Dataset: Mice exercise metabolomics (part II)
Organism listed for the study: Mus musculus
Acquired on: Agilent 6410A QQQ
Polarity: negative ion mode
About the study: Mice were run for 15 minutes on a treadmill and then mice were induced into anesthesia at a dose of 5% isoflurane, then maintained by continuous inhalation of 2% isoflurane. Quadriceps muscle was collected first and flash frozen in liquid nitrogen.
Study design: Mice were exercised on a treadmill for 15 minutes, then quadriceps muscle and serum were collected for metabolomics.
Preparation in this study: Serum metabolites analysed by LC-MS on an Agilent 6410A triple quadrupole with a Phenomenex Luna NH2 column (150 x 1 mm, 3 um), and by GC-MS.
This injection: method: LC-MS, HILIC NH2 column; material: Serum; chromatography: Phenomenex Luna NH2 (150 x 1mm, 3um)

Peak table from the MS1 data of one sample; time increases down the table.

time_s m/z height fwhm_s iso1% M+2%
410 824.544 3.1e3 11 58 30
410 846.526 1.9e3 11 51 -
410 286.103 1.2e3 11 - -
411 136.941 2.2e3 120 - -
411 186.978 1.2e3 23 - -
412 257.058 1.5e3 28 - -
412 806.990 1.1e3 203 - -
413 758.500 2.9e3 10 42 -
414 94.984 1.1e3 58 - -
415 176.986 2.4e3 69 - -
415 822.524 1.2e3 12 42 -
416 159.107 2.1e3 11 - -
416 187.103 1.9e3 43 - -
416 177.047 1.8e3 7 - -
416 241.117 1.2e3 14 - -
416 155.952 1.1e3 20 - -
417 130.996 1.4e3 86 - -
417 734.497 1.3e3 12 - -
418 982.996 2.7e3 76 - -
418 146.970 1.9e3 10 - -
418 802.561 1.3e3 13 - -
418 211.073 1.1e3 15 - -
419 341.116 1.3e3 13 - -
419 115.044 1.3e3 23 - -
419 315.159 1.0e3 6 - -
419 185.114 1.0e3 8 - -
420 129.057 1.7e3 10 - -
420 155.072 1.4e3 47 - -
420 157.089 1.3e3 14 - -
420 241.110 1.1e3 7 - -
420 333.158 1.1e3 7 - -
420 727.995 1.1e3 79 - -
421 185.155 1.1e3 11 - -
422 152.045 1.8e3 13 - -
422 247.066 1.6e3 18 - -
423 271.093 2.5e3 14 - -
424 194.943 1.9e3 70 - -
425 337.063 1.7e3 8 - -
425 225.107 1.5e3 7 - -
425 173.960 1.4e3 42 - -
